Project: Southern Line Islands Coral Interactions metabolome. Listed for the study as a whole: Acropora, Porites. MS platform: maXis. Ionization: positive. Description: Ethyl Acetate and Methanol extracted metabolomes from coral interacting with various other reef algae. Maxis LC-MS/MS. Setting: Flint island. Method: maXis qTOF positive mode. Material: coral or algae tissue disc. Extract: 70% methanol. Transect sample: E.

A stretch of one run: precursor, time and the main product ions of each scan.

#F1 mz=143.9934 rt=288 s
peak_mz: [131.9599, 116.0495]
abundance: [100, 89]

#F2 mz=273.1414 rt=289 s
peak_mz: [256.1312, 255.1287, 254.2393, 254.2050, 244.1302, 235.1251, 232.9370, 226.1220, 222.9399, 215.9024, 205.1456, 205.0259, 200.9424, 200.1504, 198.9386, 197.1096, 196.9308, 190.1030, 189.0767, 183.1182, 183.0778, 181.1573, 181.0609, 136.0704, 134.0741, 128.8257, 126.0888, 107.0867]
abundance: [69, 92, 89, 66, 66, 100, 74, 98, 64, 82, 77, 77, 67, 72, 67, 92, 92, 64, 95, 67, 77, 77, 67, 67, 72, 87, 64, 79]

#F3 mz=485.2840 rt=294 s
peak_mz: [485.2896, 483.1457, 479.7654, 470.2954, 466.3369, 458.9434, 448.2949, 446.8672, 439.2672, 434.2590, 431.1372, 430.3523, 418.7993, 413.2952, 412.2892, 405.8782, 389.9694, 346.9706, 337.2552, 327.9051, 306.9011, 304.1942, 291.1558, 290.8977, 231.1784, 214.1016, 177.1107, 147.1074]
abundance: [83, 52, 46, 38, 47, 38, 36, 38, 38, 48, 42, 40, 37, 100, 81, 50, 51, 54, 39, 41, 36, 36, 36, 42, 54, 41, 42, 39]

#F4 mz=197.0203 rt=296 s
peak_mz: [176.9810, 175.9736, 174.9714, 168.0668, 158.9736, 156.9608, 152.9485, 148.9479, 146.9675, 140.9591, 138.9764, 138.9528, 125.9595, 122.9505, 120.9506, 116.9367, 107.0847, 106.9900, 98.9826, 96.9965]
abundance: [25, 31, 100, 27, 28, 56, 29, 24, 22, 31, 27, 28, 28, 28, 28, 35, 37, 39, 36, 32]

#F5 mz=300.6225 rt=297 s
peak_mz: [285.2365, 259.2468, 259.0674, 255.2245, 244.1263, 240.1865, 237.9062, 235.1481, 233.0407, 230.9216, 229.1165, 224.8971, 224.0770, 213.1217, 212.9212, 198.1396, 196.8836, 195.1475, 186.1449, 186.0906, 181.0826, 171.1240, 168.8214, 168.0155, 151.0421, 140.1453, 123.0831, 119.0861]
abundance: [74, 71, 62, 100, 90, 62, 61, 57, 71, 59, 61, 82, 64, 74, 62, 74, 66, 66, 67, 87, 80, 80, 92, 82, 90, 57, 59, 69]

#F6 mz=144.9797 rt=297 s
peak_mz: [120.9395, 77.1206]
abundance: [59, 100]

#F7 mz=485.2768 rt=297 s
peak_mz: [464.2040, 446.8582, 434.1852, 430.2876, 428.4105, 424.2146, 418.8734, 413.2950, 412.2835, 408.8639, 404.9453, 391.9221, 386.8164, 378.8329, 370.8463, 355.2733, 337.2608, 337.2407, 321.2646, 320.2451, 311.1810, 272.1554, 270.1038, 233.1136, 227.1713, 194.0813, 163.0578, 109.0713]
abundance: [26, 28, 33, 43, 28, 34, 29, 40, 100, 34, 30, 31, 28, 39, 37, 41, 32, 26, 30, 26, 26, 26, 43, 28, 26, 34, 29, 28]

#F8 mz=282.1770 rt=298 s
peak_mz: [250.0736, 239.9271, 236.9244, 224.1422, 221.9306, 220.0547, 212.1407, 210.1353, 201.9085, 197.9404, 185.1143, 184.1117, 183.1057, 172.1058, 172.0797, 171.1072, 170.0907, 169.0876, 168.0823, 167.0697, 166.8896, 160.9851, 154.0632, 134.9467, 127.0090, 123.1183, 116.8592, 115.0546]
abundance: [14, 24, 18, 15, 18, 13, 37, 18, 16, 15, 32, 100, 13, 15, 15, 18, 13, 14, 15, 13, 13, 18, 15, 17, 17, 14, 15, 15]

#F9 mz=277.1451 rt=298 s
peak_mz: [273.8977, 262.9450, 257.9885, 245.0535, 236.9795, 235.9603, 234.9533, 212.9151, 200.9255, 199.9272, 198.9316, 195.9191, 192.9521, 187.9085, 185.0166, 178.9965, 174.9612, 169.1083, 167.9920, 159.1167, 156.0285, 152.9485, 145.1034, 145.0722, 124.9849, 121.1014, 117.0767, 113.9598]
abundance: [38, 32, 42, 28, 36, 32, 51, 37, 32, 33, 100, 44, 29, 41, 32, 30, 32, 38, 30, 38, 30, 31, 29, 29, 32, 30, 38, 38]

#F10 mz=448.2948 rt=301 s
peak_mz: [448.2977, 415.3245, 407.8461, 405.2576, 395.8407, 380.8383, 370.3847, 363.1423, 340.0433, 337.2490, 336.9416, 331.3857, 323.2296, 314.8785, 302.8943, 288.1144, 287.1085, 283.9235, 227.1451, 212.1464, 208.1358, 185.1252, 166.0860, 158.0839, 157.0997, 149.0987, 122.9484, 100.0748]
abundance: [68, 44, 51, 44, 48, 53, 47, 61, 45, 44, 52, 50, 59, 48, 61, 48, 43, 45, 100, 46, 53, 48, 49, 47, 49, 55, 49, 47]

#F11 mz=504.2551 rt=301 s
peak_mz: [487.2458, 486.2402, 474.8220, 459.5072, 447.1414, 445.2536, 433.0908, 421.2148, 416.8105, 416.2215, 389.3296, 360.3787, 355.1682, 347.9395, 345.1901, 325.1793, 319.0102, 306.0444, 297.0340, 280.2462, 280.1830, 279.1644, 270.0056, 231.1727, 205.1259, 182.1286, 146.0906, 133.0851]
abundance: [55, 48, 33, 41, 36, 44, 71, 39, 36, 41, 47, 100, 47, 63, 49, 49, 57, 55, 55, 45, 49, 41, 75, 60, 47, 64, 45, 49]

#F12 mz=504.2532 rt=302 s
peak_mz: [504.2605, 502.2357, 486.2408, 477.2189, 461.2793, 459.4216, 454.2527, 428.8429, 423.1449, 422.7970, 420.2715, 417.2411, 408.0630, 391.1145, 390.8587, 388.2306, 375.9828, 362.3726, 328.8901, 326.9294, 308.1583, 295.3212, 279.1543, 222.1354, 217.1004, 211.1126, 211.0923, 189.1658]
abundance: [100, 29, 20, 24, 25, 24, 21, 26, 20, 22, 18, 19, 19, 18, 21, 26, 26, 17, 23, 25, 23, 29, 18, 30, 32, 29, 20, 27]

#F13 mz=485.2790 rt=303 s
peak_mz: [482.3197, 450.8146, 448.7673, 448.2991, 431.2974, 430.2950, 428.8503, 414.3433, 413.2780, 412.2821, 410.8340, 409.8180, 400.8499, 381.8838, 375.0032, 369.0182, 363.1231, 354.1710, 338.2532, 337.2539, 280.1762, 273.2366, 235.1296, 229.1464, 220.0844, 208.1673, 185.1115, 156.1431]
abundance: [20, 24, 21, 43, 38, 50, 19, 21, 19, 100, 18, 18, 27, 26, 21, 18, 24, 24, 22, 73, 18, 28, 24, 20, 23, 20, 19, 20]

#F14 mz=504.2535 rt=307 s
peak_mz: [502.4719, 461.2364, 445.8624, 434.7986, 417.2288, 410.1402, 407.2390, 406.8455, 400.7899, 386.3619, 386.1233, 381.8175, 373.3167, 370.0282, 365.8285, 360.9643, 306.0128, 290.0126, 273.1476, 265.1736, 263.1323, 250.1807, 245.0910, 213.9532, 209.0383, 205.1371, 181.0931, 117.0681]
abundance: [94, 67, 62, 85, 71, 90, 69, 79, 58, 60, 62, 63, 88, 100, 87, 60, 71, 62, 83, 77, 65, 75, 65, 75, 65, 60, 90, 81]

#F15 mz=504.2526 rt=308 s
peak_mz: [502.4636, 489.2119, 486.4203, 463.5182, 462.2720, 454.2574, 449.2400, 447.0911, 430.0352, 416.0592, 408.2282, 396.1973, 370.8600, 365.1859, 319.1952, 311.1880, 293.9514, 282.9920, 282.8748, 276.1563, 256.1698, 252.1589, 249.1401, 232.2514, 203.0503, 151.0788, 145.1036, 135.0810]
abundance: [59, 88, 61, 80, 100, 71, 61, 62, 73, 91, 66, 73, 71, 64, 59, 80, 64, 79, 55, 89, 64, 55, 73, 73, 57, 84, 64, 95]

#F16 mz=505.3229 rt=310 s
peak_mz: [503.7857, 501.8041, 487.7519, 486.2653, 461.1648, 455.1365, 438.2222, 436.2245, 430.4899, 428.8396, 422.4418, 407.2401, 401.8236, 398.8209, 395.0390, 371.1824, 353.9245, 332.9606, 331.9118, 327.8593, 323.3769, 316.6580, 301.1963, 279.1316, 268.0439, 249.7471, 163.0681, 142.0107]
abundance: [61, 70, 72, 74, 52, 82, 52, 54, 52, 61, 84, 56, 57, 52, 84, 56, 57, 51, 64, 98, 100, 72, 62, 80, 54, 97, 70, 75]

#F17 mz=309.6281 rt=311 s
peak_mz: [308.0883, 307.1423, 292.1897, 277.1992, 276.1133, 265.1188, 261.1539, 257.0466, 256.8647, 253.1301, 252.9053, 251.0885, 250.9120, 247.1585, 247.1209, 244.1325, 226.8564, 213.8836, 205.9192, 194.0785, 190.0814, 188.9579, 185.1333, 185.0115, 166.1656, 124.0101, 117.0747, 105.9612]
abundance: [31, 36, 34, 37, 33, 31, 40, 35, 32, 37, 45, 34, 31, 48, 31, 100, 30, 51, 49, 33, 43, 35, 35, 35, 46, 36, 48, 37]

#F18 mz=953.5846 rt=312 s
peak_mz: [950.5217, 938.4407, 911.0347, 872.5618, 780.6262, 779.1409, 774.9297, 744.2444, 733.1115, 662.7921, 662.6179, 632.1479, 507.2533, 506.3079, 496.0106, 492.1394, 490.7627, 490.3042, 489.3053, 488.3581, 488.2984, 488.2218, 467.3140, 449.3033, 431.2992, 392.1349, 341.1858, 324.1465]
abundance: [8, 15, 6, 15, 9, 13, 10, 8, 15, 6, 8, 19, 18, 12, 6, 13, 13, 14, 52, 18, 100, 17, 6, 14, 6, 11, 8, 14]

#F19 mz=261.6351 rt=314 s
peak_mz: [244.1405, 237.1389, 235.1278, 228.1148, 226.1223, 222.1381, 210.0986, 201.0892, 195.1194, 176.0898, 171.0474, 135.1115, 117.0724]
abundance: [100, 34, 35, 34, 38, 34, 35, 35, 36, 35, 35, 35, 57]

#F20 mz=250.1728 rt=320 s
peak_mz: [235.1753, 234.9451, 234.8884, 232.8521, 226.1732, 216.9403, 211.9868, 210.0727, 204.0439, 200.9312, 198.9317, 196.9085, 185.9546, 175.0113, 174.9218, 174.0777, 173.0708, 156.9150, 149.1010, 149.0578, 137.0567, 123.0984, 121.0285, 120.0807, 119.9717, 119.0621, 107.0847, 105.0722]
abundance: [38, 36, 32, 34, 32, 85, 47, 36, 32, 37, 36, 42, 51, 38, 32, 35, 36, 37, 32, 32, 37, 35, 100, 30, 38, 32, 30, 35]

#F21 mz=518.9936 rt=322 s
peak_mz: [516.2175, 497.4861, 496.1033, 494.5661, 485.9591, 478.9989, 476.2758, 466.8663, 444.4810, 440.0649, 424.4684, 404.8728, 395.1557, 395.0330, 363.1611, 356.9106, 355.1755, 347.9356, 345.1899, 340.9613, 337.2374, 332.1904, 317.0436, 308.0532, 306.8491, 271.1448, 251.1735, 151.0836]
abundance: [70, 83, 76, 89, 68, 60, 83, 70, 73, 67, 67, 70, 73, 65, 60, 100, 73, 67, 59, 73, 60, 71, 76, 83, 62, 68, 84, 78]

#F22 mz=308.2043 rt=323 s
peak_mz: [293.8623, 285.8935, 285.0883, 255.9434, 243.1722, 242.1012, 237.1306, 237.0998, 236.9184, 219.0903, 201.0791, 197.1376, 189.2041, 187.0011, 183.1183, 183.0656, 182.9729, 177.1665, 172.1111, 159.1243, 154.0460, 145.1191, 138.9601, 133.1033, 127.1101, 123.0776, 121.1058, 95.0889]
abundance: [28, 28, 30, 34, 27, 26, 32, 48, 30, 100, 60, 32, 39, 28, 27, 83, 38, 36, 29, 31, 26, 26, 26, 28, 29, 26, 31, 28]

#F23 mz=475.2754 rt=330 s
peak_mz: [466.4187, 430.2905, 430.2409, 429.2960, 416.7936, 398.4740, 386.3891, 386.3226, 378.8556, 367.2154, 362.8498, 355.3028, 334.9711, 329.8760, 325.1752, 320.7113, 305.3340, 302.0977, 300.8846, 273.1047, 271.1249, 263.0837, 250.1783, 249.1114, 240.1953, 218.8899, 195.0443, 141.0088]
abundance: [70, 71, 68, 53, 50, 80, 70, 56, 51, 48, 50, 51, 48, 64, 59, 55, 67, 51, 85, 56, 55, 55, 95, 65, 100, 56, 56, 67]

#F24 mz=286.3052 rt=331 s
peak_mz: [268.1929, 251.0312, 244.1351, 241.1741, 239.1198, 234.9545, 219.0905, 201.0790, 192.0095, 190.0864, 186.8213, 175.1111, 175.0374, 174.9031, 170.0542, 159.1065, 157.0120, 154.9637, 123.1116, 109.0625, 108.0549, 94.8851, 47.9967]
abundance: [30, 19, 26, 36, 46, 100, 56, 47, 37, 42, 38, 34, 27, 35, 44, 32, 48, 43, 20, 52, 46, 16, 20]

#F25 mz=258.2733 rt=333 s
peak_mz: [256.0133, 251.8646, 236.9550, 234.9493, 222.9428, 218.9400, 217.9413, 216.9455, 212.1026, 191.0950, 185.9165, 182.9863, 179.0497, 172.1032, 164.9053, 161.0911, 160.1074, 158.9886, 147.1316, 141.0253, 137.0939, 129.9986, 126.9686, 124.9403, 119.0859, 116.9970, 99.0717, 99.0459]
abundance: [53, 75, 58, 61, 100, 84, 65, 68, 60, 79, 93, 79, 56, 60, 82, 60, 67, 58, 72, 98, 63, 93, 86, 53, 56, 65, 88, 61]

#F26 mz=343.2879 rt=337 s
peak_mz: [340.8849, 324.1255, 297.2404, 261.0900, 258.9492, 241.2341, 240.2311, 237.1059, 233.1414, 228.1207, 224.8706, 214.8865, 209.0360, 195.9661, 192.9906, 191.0241, 183.1753, 178.9944, 170.1042, 163.0797, 153.0573, 147.0814, 135.0584, 133.0647, 131.0860, 123.1164, 111.0804, 94.0189]
abundance: [10, 10, 10, 13, 11, 17, 100, 12, 9, 12, 10, 11, 12, 15, 11, 10, 11, 11, 13, 12, 12, 10, 9, 10, 11, 22, 11, 11]

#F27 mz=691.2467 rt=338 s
peak_mz: [681.7898, 677.2602, 660.2626, 659.2315, 657.3063, 651.7100, 632.2641, 630.9735, 608.7784, 604.9880, 604.8167, 569.4257, 566.3237, 555.7585, 524.1813, 524.0173, 521.5280, 482.2946, 465.2389, 461.3061, 442.7632, 426.0415, 400.1696, 390.0297, 318.9397, 154.9395, 135.0581, 90.9734]
abundance: [72, 57, 76, 55, 59, 78, 53, 93, 59, 60, 62, 60, 55, 79, 60, 71, 64, 95, 91, 66, 57, 69, 95, 100, 74, 84, 81, 72]

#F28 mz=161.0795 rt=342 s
peak_mz: [158.0388, 157.0545, 155.0554, 149.0207, 147.1001, 147.0446, 147.0277, 140.0555, 138.0210, 134.0787, 134.0602, 132.0856, 129.0594, 124.0631, 124.0082, 120.0562, 119.9585, 116.9711, 114.0417, 113.9619, 112.0470, 105.0372, 105.0022, 104.1047, 96.0282, 95.1043, 87.0523, 87.0244]
abundance: [20, 10, 29, 16, 25, 23, 26, 33, 50, 29, 28, 11, 35, 30, 60, 28, 34, 27, 33, 29, 41, 38, 24, 38, 100, 35, 14, 71]

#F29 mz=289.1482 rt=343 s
peak_mz: [287.2596, 276.8407, 265.0824, 258.9482, 249.1887, 248.0724, 243.9266, 229.0405, 217.9866, 202.8569, 201.0833, 195.0696, 187.1215, 171.9647, 157.0494, 123.0806, 107.0660, 106.0838, 101.0586, 100.0726]
abundance: [35, 15, 50, 19, 100, 36, 48, 53, 20, 35, 50, 31, 52, 26, 33, 38, 48, 20, 35, 40]

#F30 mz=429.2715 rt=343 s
peak_mz: [388.2432, 370.2076, 368.2761, 351.3963, 350.0544, 342.7603, 335.8894, 334.8724, 329.1350, 318.8495, 307.8500, 291.0842, 287.2157, 273.0946, 267.1149, 261.9612, 256.0353, 250.9365, 240.1272, 237.1355, 226.0322, 223.0585, 208.1353, 194.1140, 179.0709, 167.0746, 155.0652, 113.0098]
abundance: [63, 74, 80, 72, 61, 65, 100, 80, 80, 65, 100, 78, 76, 70, 85, 94, 63, 70, 81, 96, 61, 87, 68, 65, 83, 78, 91, 70]

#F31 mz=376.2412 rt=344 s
peak_mz: [358.3064, 347.8570, 345.2151, 320.2086, 319.1516, 318.2073, 301.2366, 300.2278, 295.2043, 271.1082, 266.1107, 260.9699, 260.2052, 259.9099, 258.1032, 257.0778, 248.8913, 224.0466, 219.0988, 211.1006, 201.1228, 189.1161, 185.0706, 177.1265, 157.0943, 150.0941, 143.0010, 105.0674]
abundance: [35, 40, 35, 31, 35, 44, 59, 100, 44, 29, 56, 47, 35, 37, 37, 40, 42, 33, 32, 36, 30, 48, 55, 37, 37, 38, 28, 28]

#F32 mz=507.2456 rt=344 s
peak_mz: [505.3374, 505.2659, 504.2992, 486.2220, 479.2033, 477.0533, 449.9188, 436.9718, 431.0422, 406.1230, 388.1675, 386.8627, 373.2435, 368.1161, 352.8459, 329.8905, 319.0986, 313.2202, 305.1324, 301.0642, 300.1945, 299.0266, 262.1129, 234.1933, 195.0971, 181.1519, 167.1083, 122.1000]
abundance: [69, 54, 64, 56, 64, 100, 49, 54, 73, 53, 46, 71, 86, 80, 59, 78, 63, 71, 73, 51, 49, 59, 69, 47, 49, 66, 78, 53]

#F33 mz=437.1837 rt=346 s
peak_mz: [435.2739, 434.3095, 434.2432, 421.2394, 390.8747, 362.8807, 350.8713, 328.1544, 323.1617, 322.8398, 320.1346, 313.0763, 303.1141, 294.0810, 289.1507, 282.1488, 274.8315, 271.1516, 225.0493, 193.0870, 167.0031, 164.0301, 140.1452, 140.0039, 131.0402, 123.1162, 123.0191, 112.9910]
abundance: [100, 78, 50, 49, 42, 44, 83, 47, 51, 40, 44, 48, 64, 40, 42, 48, 40, 58, 50, 40, 50, 40, 54, 41, 46, 51, 56, 50]

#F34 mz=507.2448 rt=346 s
peak_mz: [505.3302, 505.2470, 444.3302, 437.9925, 414.8299, 392.3123, 386.0964, 382.0202, 379.9262, 372.8750, 369.1638, 354.9207, 350.8415, 335.1830, 306.1245, 305.0842, 302.1501, 275.0823, 271.1516, 247.0177, 245.1474, 229.0984, 205.1260, 189.0537, 171.1101, 165.0923, 151.1546, 89.8924]
abundance: [100, 73, 70, 76, 71, 79, 56, 67, 90, 60, 76, 59, 97, 67, 67, 90, 87, 62, 62, 56, 71, 60, 70, 73, 65, 79, 64, 64]

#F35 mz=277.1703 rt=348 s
peak_mz: [260.1254, 252.9684, 248.9388, 244.9415, 236.9452, 234.9556, 231.8903, 228.8994, 217.9370, 216.9403, 206.9800, 198.9639, 198.9303, 197.8957, 195.8904, 194.9055, 190.0784, 188.0996, 168.0308, 163.0805, 160.9927, 160.0269, 148.0748, 135.1017, 134.9421, 134.1180, 131.0037, 126.1291]
abundance: [33, 36, 43, 50, 35, 100, 36, 44, 51, 45, 34, 30, 47, 35, 43, 48, 33, 31, 34, 42, 36, 53, 42, 44, 37, 35, 45, 39]

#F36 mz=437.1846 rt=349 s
peak_mz: [421.2018, 375.8164, 370.0201, 361.0622, 360.2382, 358.8267, 349.8609, 345.8776, 341.1263, 337.1566, 325.2145, 309.0912, 306.2144, 305.1426, 298.2284, 297.2393, 290.9961, 282.8675, 233.1567, 232.2084, 220.8643, 219.0164, 210.8434, 177.0498, 153.0863, 151.0736, 143.0010, 124.9892]
abundance: [62, 89, 82, 67, 69, 76, 71, 53, 64, 100, 75, 84, 53, 62, 76, 58, 53, 93, 80, 84, 67, 65, 96, 58, 55, 73, 65, 75]

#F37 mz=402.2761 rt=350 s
peak_mz: [379.7664, 342.2600, 341.1667, 320.8823, 308.8358, 307.0894, 306.1588, 298.1151, 296.8654, 291.1931, 290.1508, 287.2125, 286.1996, 284.8595, 255.2017, 236.1590, 231.1511, 230.1381, 223.0973, 174.0757, 170.0413, 158.1164, 134.1040, 133.1055, 128.9838, 123.1204, 116.0736, 115.0588]
abundance: [11, 16, 11, 15, 17, 13, 11, 13, 12, 13, 12, 24, 77, 12, 13, 11, 11, 89, 14, 100, 18, 11, 13, 11, 13, 13, 13, 17]

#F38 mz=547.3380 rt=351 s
peak_mz: [547.3441, 545.3724, 530.1982, 523.9243, 482.7738, 466.1993, 447.2290, 437.1838, 412.9947, 406.3074, 405.3210, 396.0380, 387.2228, 376.1831, 369.9704, 357.2261, 345.3448, 337.2297, 319.9132, 291.2237, 286.3530, 244.2595, 239.1630, 239.1230, 191.0729, 187.1071, 164.9232, 128.9544]
abundance: [100, 38, 37, 53, 32, 32, 39, 42, 38, 32, 42, 33, 30, 37, 38, 47, 31, 35, 37, 40, 37, 51, 31, 39, 38, 41, 31, 35]

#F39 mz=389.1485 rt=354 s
peak_mz: [387.2589, 373.2311, 371.2304, 356.3157, 354.2972, 343.2575, 340.0825, 339.0702, 336.8856, 333.1006, 326.8205, 319.8700, 296.8375, 281.0422, 276.8933, 275.1407, 273.8415, 227.1375, 225.0992, 219.9568, 205.1195, 159.0736, 147.0782, 144.1050, 138.0976, 136.1119, 121.0617, 48.9821]
abundance: [79, 58, 97, 61, 65, 66, 74, 68, 79, 61, 84, 76, 60, 73, 58, 69, 68, 87, 87, 63, 65, 65, 66, 71, 68, 82, 68, 100]

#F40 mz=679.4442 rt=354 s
peak_mz: [677.3187, 617.3205, 602.2122, 550.4659, 542.7830, 530.8666, 504.4222, 480.8856, 476.8088, 451.2021, 423.1723, 379.1609, 375.2141, 359.0675, 352.9797, 351.2169, 337.2584, 321.1706, 306.9737, 301.0428, 262.2252, 261.2205, 244.0538, 235.1503, 231.0509, 201.1593, 183.0855, 175.1346]
abundance: [76, 78, 73, 89, 65, 76, 80, 89, 62, 69, 82, 69, 64, 93, 65, 64, 73, 73, 87, 62, 69, 78, 96, 71, 56, 64, 64, 100]

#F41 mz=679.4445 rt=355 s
peak_mz: [576.8428, 563.9982, 561.5807, 541.3611, 509.9096, 492.0589, 471.2497, 463.2644, 453.1753, 447.1701, 446.1058, 438.2874, 437.1947, 424.3080, 418.1721, 411.0917, 394.1666, 378.0074, 367.1847, 358.8531, 354.2754, 335.1786, 317.2806, 282.9680, 268.1832, 263.2386, 213.9647, 188.8399]
abundance: [56, 61, 61, 79, 56, 67, 56, 70, 82, 65, 58, 58, 79, 65, 82, 74, 75, 70, 88, 100, 54, 86, 58, 79, 74, 70, 56, 60]

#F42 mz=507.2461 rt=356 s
peak_mz: [471.3188, 468.3075, 432.0054, 407.1945, 399.4001, 389.0580, 386.9800, 383.3277, 376.9672, 375.2224, 372.2404, 345.2080, 344.0034, 307.1765, 279.1173, 277.1766, 262.1109, 255.9463, 243.2123, 243.1720, 225.0011, 203.0612, 197.0867, 188.1240, 188.0366, 185.0490, 162.0981, 158.9961]
abundance: [49, 53, 59, 49, 48, 42, 51, 48, 42, 42, 46, 65, 46, 47, 42, 51, 100, 44, 44, 49, 57, 43, 46, 42, 54, 45, 57, 53]

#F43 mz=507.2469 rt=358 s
peak_mz: [505.3218, 497.2654, 489.2774, 466.1053, 465.2462, 448.2993, 446.3039, 442.1508, 441.2012, 417.1922, 411.9804, 397.1007, 359.1251, 345.2052, 320.1023, 319.3833, 306.1417, 306.1138, 265.0699, 260.9189, 217.1913, 196.0659, 192.9292, 186.0578, 181.1253, 181.0878, 180.0393, 133.0804]
abundance: [100, 84, 71, 72, 66, 84, 62, 62, 81, 69, 84, 64, 67, 76, 90, 66, 74, 69, 83, 72, 60, 79, 72, 90, 69, 74, 74, 86]

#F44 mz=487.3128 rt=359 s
peak_mz: [485.2887, 472.0723, 448.8564, 445.2773, 428.8476, 422.8508, 410.8749, 384.1553, 378.0278, 375.9486, 373.1636, 368.8811, 359.1483, 326.3795, 313.1927, 307.1530, 289.1494, 279.1547, 276.8979, 273.2073, 215.1752, 213.1629, 213.0375, 189.1688, 150.1189, 137.0919, 133.0944, 119.0884]
abundance: [85, 57, 51, 54, 100, 51, 57, 56, 65, 54, 54, 53, 72, 57, 53, 60, 60, 60, 51, 50, 53, 53, 51, 51, 56, 66, 63, 59]

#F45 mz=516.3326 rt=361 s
peak_mz: [514.2991, 475.1859, 462.2030, 460.2879, 407.3676, 407.1788, 402.2736, 390.8349, 374.0131, 335.1316, 317.1143, 316.7671, 315.1043, 306.2182, 301.1539, 296.1186, 292.9077, 289.1861, 264.9532, 252.1586, 251.1247, 243.2127, 236.1500, 216.8921, 193.1172, 114.1044, 107.0827, 93.0734]
abundance: [40, 48, 51, 43, 55, 45, 50, 55, 54, 45, 48, 47, 42, 65, 41, 39, 57, 100, 40, 42, 52, 52, 50, 48, 78, 44, 41, 51]

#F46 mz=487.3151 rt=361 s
peak_mz: [484.3456, 447.0652, 399.2374, 393.0929, 393.0652, 374.8142, 372.9015, 370.8902, 362.9675, 351.1283, 312.8330, 305.1742, 293.2076, 291.2375, 289.1455, 284.9303, 251.1261, 238.1208, 235.2058, 235.1387, 217.1942, 208.1356, 206.1333, 145.0986, 141.0845, 137.1289, 133.0850, 125.0984]
abundance: [94, 100, 85, 85, 82, 76, 91, 93, 82, 96, 96, 83, 87, 72, 85, 76, 94, 96, 72, 80, 74, 93, 72, 76, 83, 91, 78, 96]

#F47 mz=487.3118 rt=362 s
peak_mz: [449.1623, 448.8587, 445.2730, 441.2501, 411.8540, 409.2568, 397.1670, 396.9409, 365.0247, 364.8536, 361.0162, 352.3704, 350.8775, 337.2473, 300.8218, 281.1056, 263.2253, 237.1138, 235.0983, 233.2009, 225.1112, 218.0392, 216.9384, 149.0204, 121.1033, 117.0699, 107.0886, 50.0085]
abundance: [87, 67, 67, 81, 90, 81, 81, 90, 73, 92, 67, 73, 85, 65, 65, 79, 83, 67, 75, 81, 75, 83, 79, 71, 73, 67, 100, 77]

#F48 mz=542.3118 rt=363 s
peak_mz: [542.3123, 499.7927, 444.4964, 442.5388, 429.3379, 423.1518, 416.1631, 412.8119, 406.2986, 395.4869, 388.0333, 346.1806, 336.2539, 329.1683, 328.2289, 311.2359, 278.2031, 266.1883, 251.0970, 237.1046, 235.1380, 229.2120, 220.8846, 184.0739, 178.1290, 153.1255, 119.0900, 104.1076]
abundance: [25, 17, 22, 15, 18, 15, 17, 20, 20, 16, 15, 15, 15, 20, 18, 18, 29, 14, 16, 16, 16, 19, 16, 100, 16, 17, 19, 31]

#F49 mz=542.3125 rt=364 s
peak_mz: [524.2977, 503.3060, 491.2687, 483.1280, 477.8618, 437.1962, 415.1858, 361.0849, 345.2338, 303.1917, 303.0427, 297.1158, 289.1553, 276.1887, 276.1358, 267.1150, 240.9886, 237.1080, 199.1490, 185.0757, 184.1025, 184.0744, 181.0259, 150.0648, 148.8263, 120.0980, 117.0723, 104.1077]
abundance: [20, 15, 19, 17, 21, 14, 17, 14, 17, 17, 19, 19, 14, 18, 15, 15, 17, 17, 21, 15, 18, 100, 19, 14, 18, 21, 17, 29]

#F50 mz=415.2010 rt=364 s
peak_mz: [396.3231, 344.2064, 338.8434, 337.1126, 326.7562, 324.2245, 321.2139, 309.0946, 297.1329, 293.1084, 275.0421, 255.1222, 244.1506, 238.1175, 227.0838, 224.0585, 222.8654, 209.1157, 172.1109, 166.1293, 135.1224, 133.0602, 119.0847, 117.0701, 111.1156, 107.0813, 91.0584, 59.8929]
abundance: [22, 18, 21, 19, 25, 19, 18, 26, 21, 20, 22, 25, 21, 18, 20, 20, 23, 18, 19, 19, 19, 18, 100, 32, 18, 26, 23, 33]

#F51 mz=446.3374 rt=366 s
peak_mz: [429.3371, 406.8653, 387.3247, 370.8439, 360.9073, 340.1161, 326.8822, 291.0844, 281.0995, 277.1523, 274.1616, 269.0901, 237.1439, 236.1487, 231.1572, 225.1295, 223.0765, 221.0241, 217.1060, 213.9676, 212.2127, 212.0127, 188.0776, 159.1241, 159.0212, 144.0981, 113.0606, 53.0661]
abundance: [12, 12, 13, 13, 11, 17, 14, 12, 16, 11, 11, 12, 23, 100, 11, 11, 11, 12, 11, 16, 12, 11, 13, 11, 11, 20, 14, 10]
